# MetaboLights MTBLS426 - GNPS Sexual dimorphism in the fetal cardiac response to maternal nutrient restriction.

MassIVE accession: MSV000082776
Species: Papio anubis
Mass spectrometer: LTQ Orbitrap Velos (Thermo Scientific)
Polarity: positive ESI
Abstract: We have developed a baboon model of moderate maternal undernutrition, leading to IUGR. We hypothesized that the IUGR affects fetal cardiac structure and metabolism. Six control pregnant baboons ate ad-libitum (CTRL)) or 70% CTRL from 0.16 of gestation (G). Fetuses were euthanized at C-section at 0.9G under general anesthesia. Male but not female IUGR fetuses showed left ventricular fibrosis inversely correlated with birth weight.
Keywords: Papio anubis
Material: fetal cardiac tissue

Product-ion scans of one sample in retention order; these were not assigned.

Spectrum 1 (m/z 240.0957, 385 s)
	(181.082;5.0)
	(207.980;5.9)
	(209.048;35.8)
	(221.128;19.5)
	(222.083;100.0)

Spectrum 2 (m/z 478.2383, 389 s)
	(85.985;5.0)
	(107.059;9.6)
	(123.953;3.1)
	(125.023;55.9)
	(127.954;12.5)
	(141.002;50.5)
	(171.986;100.0)
	(172.811;3.3)
	(216.184;4.7)
	(217.137;7.6)
	(243.097;6.2)
	(290.095;87.8)
	(414.303;15.0)
	(417.196;3.3)
	(443.725;9.7)
	(446.178;6.4)
	(459.408;7.6)
	(460.470;12.6)
	(461.302;57.3)
	(467.259;6.2)
	(470.144;6.0)
	(472.110;11.9)

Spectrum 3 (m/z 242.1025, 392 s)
	(122.947;5.5)
	(154.107;7.9)
	(155.029;6.6)
	(180.199;9.2)
	(182.119;9.2)
	(186.191;5.0)
	(200.136;4.4)
	(222.124;12.8)
	(223.241;77.6)
	(224.090;100.0)
	(225.186;19.8)

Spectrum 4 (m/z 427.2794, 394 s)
	(123.047;4.8)
	(128.964;4.1)
	(132.984;3.9)
	(140.110;14.9)
	(258.145;47.4)
	(259.184;3.8)
	(263.211;3.2)
	(269.240;31.4)
	(277.125;5.1)
	(287.201;7.2)
	(315.386;4.8)
	(339.363;3.0)
	(374.336;4.8)
	(380.278;100.0)
	(381.354;8.9)
	(409.293;9.9)
	(410.347;9.2)
	(418.994;12.6)

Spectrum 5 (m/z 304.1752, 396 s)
	(113.066;38.7)
	(202.816;3.5)
	(244.005;7.3)
	(256.106;4.1)
	(260.041;3.1)
	(272.211;3.0)
	(286.182;22.5)
	(287.155;100.0)

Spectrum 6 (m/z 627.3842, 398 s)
	(184.163;21.3)
	(202.121;16.0)
	(243.258;9.3)
	(244.074;100.0)
	(302.263;17.0)
	(326.334;64.6)
	(385.358;43.2)
	(444.341;30.8)
	(467.523;48.5)
	(468.461;11.9)
	(487.551;9.8)
	(527.378;55.8)
	(546.801;15.2)
	(555.767;39.2)
	(561.626;56.1)
	(566.427;8.5)
	(567.391;15.7)
	(568.493;8.5)
	(583.598;10.4)
	(609.381;22.7)
	(610.674;8.4)
	(611.455;13.5)

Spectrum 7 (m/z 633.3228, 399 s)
	(187.009;5.2)
	(244.128;14.4)
	(262.060;54.7)
	(326.201;5.5)
	(333.162;3.2)
	(344.218;5.6)
	(367.871;3.1)
	(373.175;100.0)
	(399.235;4.5)
	(444.295;4.7)
	(451.220;3.5)
	(455.361;5.0)
	(548.183;3.7)
	(566.403;5.5)
	(586.388;11.1)
	(587.199;3.9)
	(601.555;6.9)
	(615.387;29.6)
	(621.816;3.0)
	(624.805;3.9)

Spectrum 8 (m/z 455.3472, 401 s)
	(116.023;100.0)
	(123.153;8.1)
	(140.155;38.3)
	(142.083;18.9)
	(198.173;15.9)
	(265.251;6.9)
	(307.821;6.1)
	(315.116;12.6)
	(316.353;20.4)
	(325.266;5.9)
	(341.379;13.4)
	(371.350;6.9)
	(374.744;6.6)
	(379.271;6.4)
	(380.369;45.9)
	(381.420;6.5)
	(393.374;7.8)
	(419.398;6.2)
	(425.456;6.2)
	(437.371;29.4)
	(438.339;10.4)
	(448.489;9.8)

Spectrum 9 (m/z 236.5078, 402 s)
	(116.968;71.8)
	(134.978;8.1)
	(177.127;4.3)
	(195.036;100.0)
	(204.102;40.3)
	(205.109;3.7)
	(218.074;6.1)
	(219.057;10.1)
	(219.137;3.4)
	(219.175;4.0)

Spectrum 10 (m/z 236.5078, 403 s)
	(125.032;8.5)
	(135.129;3.2)
	(137.139;7.0)
	(152.162;3.1)
	(153.079;4.8)
	(155.149;17.0)
	(163.020;4.5)
	(167.115;5.4)
	(173.132;4.2)
	(176.087;10.0)
	(177.141;22.5)
	(179.082;14.7)
	(180.924;11.4)
	(191.104;12.1)
	(195.020;100.0)
	(196.075;3.8)
	(200.019;3.6)
	(204.052;18.2)
	(204.997;10.1)
	(209.204;3.1)
	(218.126;36.4)
	(219.250;52.5)

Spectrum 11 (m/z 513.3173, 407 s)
	(197.201;17.7)
	(212.253;11.6)
	(216.168;44.9)
	(298.234;55.4)
	(299.239;100.0)
	(381.296;22.7)
	(384.783;91.8)
	(399.801;13.3)
	(406.799;17.4)
	(413.769;95.7)
	(414.399;12.3)
	(436.273;15.9)
	(437.227;12.5)
	(453.279;27.6)
	(467.211;11.9)
	(481.395;24.6)
	(493.088;16.7)
	(495.391;34.2)
	(496.478;20.7)
	(504.598;32.1)
	(505.523;29.9)
	(506.673;21.4)

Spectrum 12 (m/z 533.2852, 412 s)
	(170.991;4.5)
	(177.149;3.9)
	(327.846;7.0)
	(342.425;4.1)
	(344.937;3.8)
	(374.093;8.9)
	(428.423;4.6)
	(432.419;7.2)
	(435.426;9.0)
	(443.278;18.1)
	(469.351;45.9)
	(470.374;5.8)
	(473.044;7.5)
	(488.435;14.2)
	(492.349;4.5)
	(501.395;100.0)
	(502.951;7.1)
	(503.945;5.3)
	(515.380;23.8)
	(516.190;10.2)
	(524.796;38.7)
	(525.438;17.3)

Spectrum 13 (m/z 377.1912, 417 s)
	(83.039;3.4)
	(84.069;6.9)
	(86.032;3.3)
	(107.052;4.4)
	(114.063;4.2)
	(122.083;6.9)
	(123.023;10.4)
	(124.978;29.8)
	(139.113;4.7)
	(140.056;12.3)
	(169.992;100.0)
	(190.979;8.1)
	(220.029;4.1)
	(273.112;5.3)
	(304.113;5.4)
	(341.229;3.0)
	(345.241;5.2)
	(359.206;15.9)
	(360.224;72.9)
	(368.849;5.4)

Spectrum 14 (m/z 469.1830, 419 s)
	(168.059;11.9)
	(168.993;4.6)
	(184.092;9.1)
	(286.911;4.6)
	(297.131;4.1)
	(319.127;100.0)
	(320.142;12.0)
	(329.309;5.7)
	(355.868;6.2)
	(369.281;35.4)
	(381.245;4.7)
	(411.096;7.9)
	(415.340;4.5)
	(423.402;6.8)
	(425.264;5.7)
	(427.168;8.0)
	(433.189;6.4)
	(437.203;4.5)
	(439.349;4.7)
	(450.705;9.3)
	(451.393;40.9)
	(452.418;16.2)

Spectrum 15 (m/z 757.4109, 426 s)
	(216.101;34.2)
	(260.168;35.7)
	(298.212;43.1)
	(342.113;54.4)
	(416.313;18.5)
	(460.310;34.7)
	(469.454;7.9)
	(499.424;100.0)
	(500.393;9.4)
	(503.175;12.2)
	(505.585;8.6)
	(543.359;65.3)
	(544.367;10.8)
	(569.223;7.2)
	(581.470;29.1)
	(613.434;8.6)
	(625.547;16.7)
	(635.467;6.1)
	(649.100;7.6)
	(657.226;73.6)
	(725.733;9.4)
	(739.701;19.1)

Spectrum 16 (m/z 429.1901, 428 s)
	(132.976;12.6)
	(243.167;3.1)
	(279.136;100.0)
	(328.944;3.6)
	(370.926;3.2)
	(411.248;66.4)
	(412.362;8.3)

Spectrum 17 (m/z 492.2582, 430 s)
	(264.161;7.2)
	(311.783;7.7)
	(328.353;6.3)
	(335.341;10.2)
	(341.280;8.7)
	(392.860;70.0)
	(404.404;7.8)
	(407.360;9.6)
	(415.507;10.5)
	(428.403;7.6)
	(429.422;25.2)
	(432.138;14.7)
	(439.395;8.4)
	(443.266;100.0)
	(444.666;13.5)
	(447.198;11.4)
	(451.277;8.5)
	(456.190;7.7)
	(460.498;16.6)
	(475.455;47.4)
	(476.565;12.0)
	(483.926;36.9)

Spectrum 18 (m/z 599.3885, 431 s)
	(216.151;19.1)
	(284.216;72.0)
	(385.376;10.3)
	(399.415;100.0)
	(402.294;30.1)
	(467.489;11.0)
	(470.712;17.1)
	(481.471;43.3)
	(482.421;12.7)
	(488.876;15.4)
	(499.462;28.0)
	(503.325;21.7)
	(511.995;19.1)
	(517.741;11.4)
	(525.064;13.3)
	(532.370;66.7)
	(540.709;13.5)
	(552.037;12.2)
	(552.767;10.3)
	(581.497;14.4)
	(582.669;17.6)
	(591.202;72.0)

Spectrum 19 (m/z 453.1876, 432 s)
	(123.049;28.5)
	(168.140;17.9)
	(189.199;19.1)
	(213.096;74.5)
	(313.232;14.6)
	(316.314;23.1)
	(318.875;17.1)
	(323.246;17.3)
	(331.252;29.5)
	(355.294;14.0)
	(379.209;35.2)
	(392.960;24.0)
	(395.247;25.0)
	(407.435;15.3)
	(414.731;41.7)
	(425.335;17.3)
	(429.468;14.6)
	(432.931;15.8)
	(435.304;75.7)
	(441.932;56.2)
	(444.362;42.2)
	(447.454;100.0)

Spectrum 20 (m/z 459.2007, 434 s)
	(128.965;8.9)
	(133.038;9.5)
	(135.010;8.1)
	(147.000;8.8)
	(277.236;4.0)
	(279.128;28.7)
	(293.121;17.2)
	(311.244;27.7)
	(321.270;3.6)
	(325.223;8.4)
	(399.123;4.3)
	(403.230;8.5)
	(427.224;100.0)
	(441.374;6.7)
	(442.281;3.2)
	(448.312;5.5)
	(450.498;10.7)

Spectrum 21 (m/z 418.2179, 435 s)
	(157.169;7.4)
	(160.990;6.4)
	(197.178;6.6)
	(244.115;8.2)
	(283.031;7.0)
	(284.132;7.7)
	(287.092;7.3)
	(314.164;12.7)
	(316.279;11.5)
	(325.203;9.0)
	(342.195;6.5)
	(352.717;21.0)
	(354.394;9.3)
	(358.186;12.2)
	(359.096;9.7)
	(369.044;8.1)
	(383.222;10.4)
	(386.347;9.8)
	(400.247;51.1)
	(401.220;100.0)
	(409.420;17.1)
	(412.452;16.4)

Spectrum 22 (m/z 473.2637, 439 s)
	(147.035;6.3)
	(216.141;23.4)
	(260.901;5.6)
	(337.315;7.0)
	(341.319;7.5)
	(359.268;6.5)
	(369.328;6.5)
	(373.267;9.8)
	(413.240;9.2)
	(415.413;26.1)
	(417.458;5.9)
	(426.445;5.8)
	(427.361;16.7)
	(429.072;6.2)
	(437.367;11.3)
	(441.210;6.6)
	(442.233;10.9)
	(455.354;29.5)
	(456.319;6.6)
	(462.035;12.2)
	(464.369;100.0)
	(465.014;49.3)

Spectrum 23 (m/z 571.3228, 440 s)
	(145.033;6.2)
	(202.051;100.0)
	(203.117;3.3)
	(228.160;3.1)
	(284.275;14.9)
	(371.255;40.0)
	(372.247;4.7)
	(402.406;9.1)
	(480.905;5.2)
	(511.187;3.6)
	(524.400;10.5)
	(525.439;5.3)
	(553.325;9.5)
	(554.600;3.3)
	(562.710;8.2)

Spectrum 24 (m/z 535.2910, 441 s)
	(357.742;59.9)
	(361.057;24.9)
	(376.767;41.7)
	(387.725;50.9)
	(399.730;34.0)
	(421.694;56.9)
	(422.339;24.5)
	(427.128;25.6)
	(443.817;30.1)
	(459.189;25.3)
	(471.246;60.3)
	(473.861;28.6)
	(475.250;37.8)
	(481.189;38.0)
	(498.882;80.1)
	(502.708;62.5)
	(503.357;84.0)
	(517.236;50.9)
	(518.160;100.0)
	(519.467;71.3)
	(526.084;56.6)
	(527.142;26.9)

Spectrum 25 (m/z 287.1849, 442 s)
	(127.124;2.1)
	(131.026;13.1)
	(155.106;20.6)
	(159.021;7.2)
	(177.067;10.2)
	(184.018;3.6)
	(185.117;7.2)
	(203.141;4.8)
	(215.142;3.2)
	(257.130;5.7)
	(269.132;11.0)
	(287.184;100.0)

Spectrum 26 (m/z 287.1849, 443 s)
	(83.101;16.1)
	(84.986;8.4)
	(130.994;5.9)
	(155.182;12.7)
	(156.978;3.8)
	(163.200;5.6)
	(179.851;8.4)
	(185.133;24.4)
	(201.237;6.9)
	(205.909;5.0)
	(217.163;3.5)
	(223.144;4.5)
	(233.124;5.9)
	(243.210;6.0)
	(244.149;5.0)
	(245.158;5.8)
	(251.206;5.2)
	(255.171;4.1)
	(257.272;20.0)
	(259.255;6.6)
	(269.158;100.0)
	(270.280;5.1)

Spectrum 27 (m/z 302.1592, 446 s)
	(83.066;3.7)
	(88.081;3.3)
	(108.933;3.4)
	(121.011;3.1)
	(123.043;100.0)
	(125.054;14.1)
	(133.081;4.3)
	(139.061;3.5)
	(162.046;7.2)
	(170.099;60.1)
	(215.137;6.6)
	(229.122;3.4)
	(233.135;10.1)
	(270.272;5.6)
	(272.202;4.5)
	(284.304;11.9)
	(285.333;10.1)

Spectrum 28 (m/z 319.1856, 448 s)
	(123.137;8.8)
	(151.096;19.4)
	(153.083;9.4)
	(157.062;6.8)
	(170.191;35.8)
	(191.194;6.1)
	(199.210;11.1)
	(201.120;6.1)
	(212.154;7.3)
	(226.193;6.1)
	(229.120;6.8)
	(249.113;8.7)
	(255.233;6.6)
	(259.058;9.8)
	(260.026;6.3)
	(263.133;11.6)
	(276.130;9.1)
	(277.154;17.8)
	(287.280;11.0)
	(301.237;75.1)
	(302.146;100.0)
	(311.258;9.7)

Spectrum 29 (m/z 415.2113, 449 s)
	(118.999;100.0)
	(127.025;5.6)
	(132.991;8.2)
	(247.310;3.5)
	(277.190;8.8)
	(295.141;24.8)
	(309.173;4.0)
	(397.260;19.6)
	(406.287;9.0)

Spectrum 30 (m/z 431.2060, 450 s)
	(135.067;13.7)
	(197.993;9.5)
	(279.141;35.0)
	(280.041;14.0)
	(281.200;38.7)
	(297.163;67.4)
	(312.679;15.8)
	(318.937;17.7)
	(321.043;71.6)
	(344.223;8.6)
	(355.249;14.9)
	(368.185;9.9)
	(371.160;13.7)
	(373.125;15.0)
	(373.817;8.4)
	(375.293;74.3)
	(388.216;10.8)
	(389.226;9.1)
	(399.445;12.6)
	(403.410;9.9)
	(413.347;100.0)
	(414.335;17.5)
